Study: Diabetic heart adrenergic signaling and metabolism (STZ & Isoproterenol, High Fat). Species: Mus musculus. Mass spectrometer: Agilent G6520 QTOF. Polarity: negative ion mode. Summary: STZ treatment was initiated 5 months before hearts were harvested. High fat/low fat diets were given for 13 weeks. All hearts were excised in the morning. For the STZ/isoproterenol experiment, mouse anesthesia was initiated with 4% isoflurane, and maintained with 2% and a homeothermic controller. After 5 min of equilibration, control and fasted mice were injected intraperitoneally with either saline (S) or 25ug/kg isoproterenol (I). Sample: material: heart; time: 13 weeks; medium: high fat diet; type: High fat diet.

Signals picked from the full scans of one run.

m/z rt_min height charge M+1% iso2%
993.564 5.23 1.9e3 - - -
97.027 5.23 1.8e3 - - -
269.126 5.23 1.3e3 - - -
833.616 5.23 1.3e3 - - -
824.545 5.23 1.1e3 - - -
738.526 5.23 1.1e3 - - -
311.216 5.25 2.7e3 - - -
959.950 5.25 1.3e3 - - -
1088.653 5.27 9.5e2 1 69 -
810.486 5.27 8.7e2 1 42 -
737.522 5.28 2.3e3 - - -
822.549 5.30 2.8e3 - - -
938.616 5.30 2.2e3 - - -
239.072 5.30 1.7e3 - - -
994.568 5.30 1.2e3 - - -
287.157 5.30 9.3e2 - - -
393.365 5.33 9.9e2 - - -
501.253 5.35 1.3e3 - - -
241.206 5.37 1.0e3 - - -
212.063 5.38 1.7e3 - - -
617.163 5.38 9.2e2 - - -
301.088 5.38 8.7e2 - - -
821.520 5.40 3.1e3 - - -
832.613 5.40 2.5e3 - - -
341.083 5.40 2.1e3 - - -
214.148 5.40 1.7e3 - - -
759.504 5.40 1.3e3 - - -
464.139 5.40 8.2e2 - - -
739.523 5.42 1.1e3 - - -
900.486 5.43 1.2e3 - - -
680.607 5.43 8.5e2 - - -
961.621 5.45 2.5e3 1 66 -
185.114 5.45 8.8e2 - - -
287.154 5.45 8.8e2 - - -
289.053 5.47 9.0e2 - - -
217.025 5.47 8.5e2 - - -
621.590 5.47 8.4e2 - - -
113.051 5.47 8.2e2 - - -
221.064 5.48 1.8e3 - - -
436.092 5.48 1.7e3 - - -
1130.573 5.48 1.5e3 1 55 -
501.235 5.48 1.4e3 1 41 -
762.563 5.50 1.3e3 - - -
149.044 5.50 1.1e3 - - -
367.351 5.52 3.3e3 - - -
271.222 5.52 9.8e2 - - -
937.986 5.52 9.5e2 - - -
169.119 5.53 1.7e3 - - -
239.069 5.53 1.7e3 - - -
421.221 5.53 1.3e3 - - -
750.524 5.53 1.3e3 - - -
177.039 5.53 1.1e3 - - -
306.045 5.53 1.1e3 - - -
536.147 5.55 1.5e3 - - -
869.536 5.55 1.2e3 - - -
108.018 5.57 3.5e3 - - -
271.100 5.57 1.2e3 - - -
1109.600 5.57 1.1e3 - - -
1131.582 5.57 9.3e2 - - -
761.562 5.58 2.3e3 - - -
543.130 5.58 2.1e3 - - -
268.220 5.58 1.3e3 - - -
442.126 5.58 1.1e3 - - -
899.490 5.58 9.4e2 - - -
225.178 5.58 8.1e2 - - -
478.076 5.60 1.5e3 - - -
466.141 5.60 1.1e3 - - -
211.999 5.60 9.6e2 - - -
558.128 5.62 1.2e3 - - -
315.245 5.62 1.1e3 - - -
211.127 5.62 1.0e3 - - -
535.145 5.63 4.6e3 - - -
304.047 5.63 2.7e3 - - -
581.220 5.63 1.2e3 - - -
199.164 5.63 1.1e3 - - -
368.353 5.65 9.9e2 - - -
1110.595 5.65 9.0e2 - - -
557.126 5.67 3.8e3 - - -
168.015 5.67 1.2e3 - - -
239.071 5.68 2.3e3 - - -
1074.622 5.68 2.3e3 - - -
718.228 5.68 1.7e3 1 32 -
341.085 5.68 1.4e3 - - -
343.113 5.68 1.2e3 - - -
115.058 5.68 1.1e3 - - -
900.500 5.68 9.2e2 - - -
938.975 5.68 8.8e2 - - -
609.178 5.70 2.8e3 - - -
1108.598 5.70 1.6e3 - - -
696.240 5.72 1.2e3 - - -
487.132 5.72 9.1e2 - - -
330.249 5.72 9.1e2 - - -
221.073 5.73 3.2e3 - - -
751.448 5.73 1.6e3 - - -
341.000 5.73 1.5e3 - - -
429.365 5.75 2.4e3 1 34 -
177.038 5.75 8.6e2 - - -
890.573 5.77 4.0e3 - - -
464.146 5.77 3.7e3 - - -
167.103 5.77 1.0e3 - - -
610.182 5.77 9.5e2 - - -
869.543 5.78 1.5e3 - - -
787.495 5.78 1.1e3 - - -
327.023 5.80 3.6e3 - - -
615.083 5.80 9.8e2 - - -
359.111 5.80 9.6e2 - - -
746.475 5.82 2.0e3 - - -
805.527 5.82 1.4e3 1 62 -
208.066 5.82 9.8e2 - - -
487.131 5.82 9.7e2 - - -
268.214 5.82 8.7e2 - - -
804.535 5.83 2.5e3 - - -
719.453 5.83 1.9e3 - - -
326.028 5.83 1.8e3 - - -
173.114 5.83 1.4e3 - - -
313.232 5.83 1.0e3 - - -
836.528 5.85 3.5e3 - - -
285.094 5.85 3.2e3 1 20 -
466.145 5.85 2.0e3 - - -
465.146 5.85 1.5e3 - - -
857.354 5.85 1.0e3 - - -
486.129 5.86 4.1e3 - - -
892.566 5.86 2.5e3 - - -
647.231 5.88 1.3e3 1 37 52
720.455 5.88 9.3e2 - - -
135.133 5.88 8.2e2 - - -
488.127 5.90 1.6e3 1 27 -
146.014 5.90 9.6e2 - - -
289.051 5.91 2.9e3 1 18 -
837.531 5.91 1.8e3 - - -
421.121 5.91 1.0e3 - - -
117.071 5.91 8.9e2 - - -
798.522 5.93 1.5e3 - - -
680.607 5.93 1.4e3 - - -
1048.616 5.93 9.8e2 1 66 -
752.450 5.93 9.6e2 - - -
711.928 5.93 8.8e2 - - -
891.578 5.95 2.3e3 - - -
906.570 5.95 1.2e3 - - -
254.071 5.95 1.2e3 - - -
625.248 5.95 1.1e3 - - -
199.165 5.95 8.6e2 - - -
763.551 5.96 1.2e3 - - -
806.525 5.96 9.3e2 - - -
208.009 5.96 8.6e2 - - -
797.518 6.00 2.9e3 - - -
271.096 6.00 1.7e3 - - -
147.082 6.00 1.6e3 - - -
522.478 6.00 8.4e2 - - -
751.457 6.01 1.8e3 - - -
222.087 6.01 1.6e3 - - -
616.461 6.01 9.0e2 1 51 -
217.026 6.03 8.4e2 - - -
681.609 6.03 8.2e2 - - -
898.490 6.03 8.1e2 - - -
907.549 6.05 9.0e2 - - -
101.023 6.06 1.8e3 - - -
254.069 6.06 1.2e3 - - -
881.502 6.08 2.0e3 - - -
488.239 6.08 1.4e3 - - -
443.120 6.08 1.1e3 - - -
539.186 6.08 8.4e2 - - -
893.581 6.10 2.5e3 1 62 -
751.468 6.10 1.4e3 - - -
198.068 6.11 2.2e3 - - -
160.095 6.11 1.5e3 - - -
141.014 6.11 1.2e3 - - -
898.480 6.11 8.4e2 - - -
171.098 6.13 8.9e2 - - -
558.456 6.15 1.1e3 - - -
919.603 6.15 9.4e2 - - -
256.084 6.16 9.0e2 - - -
359.112 6.18 9.0e2 - - -
283.113 6.20 1.2e3 - - -
165.088 6.21 2.4e3 - - -
882.530 6.21 1.3e3 - - -
239.068 6.21 1.1e3 - - -
57.034 6.21 8.9e2 - - -
760.483 6.23 1.4e3 - - -
750.514 6.25 3.0e3 - - -
221.068 6.28 2.6e3 - - -
94.923 6.28 8.6e2 - - -
249.141 6.30 2.8e3 - - -
742.515 6.30 8.5e2 - - -
876.517 6.31 8.6e2 - - -
211.076 6.33 2.4e3 - - -
117.072 6.33 8.8e2 - - -
286.095 6.33 8.7e2 - - -
810.510 6.35 1.0e3 - - -
751.484 6.35 1.0e3 - - -
116.964 6.35 8.7e2 - - -
538.181 6.36 3.3e3 1 23 -
806.533 6.36 1.2e3 - - -
92.926 6.36 1.2e3 - - -
381.089 6.36 1.1e3 - - -
435.037 6.36 1.0e3 - - -
380.082 6.40 1.8e3 - - -
110.975 6.40 1.3e3 - - -
190.015 6.40 1.1e3 - - -
279.020 6.40 9.5e2 - - -
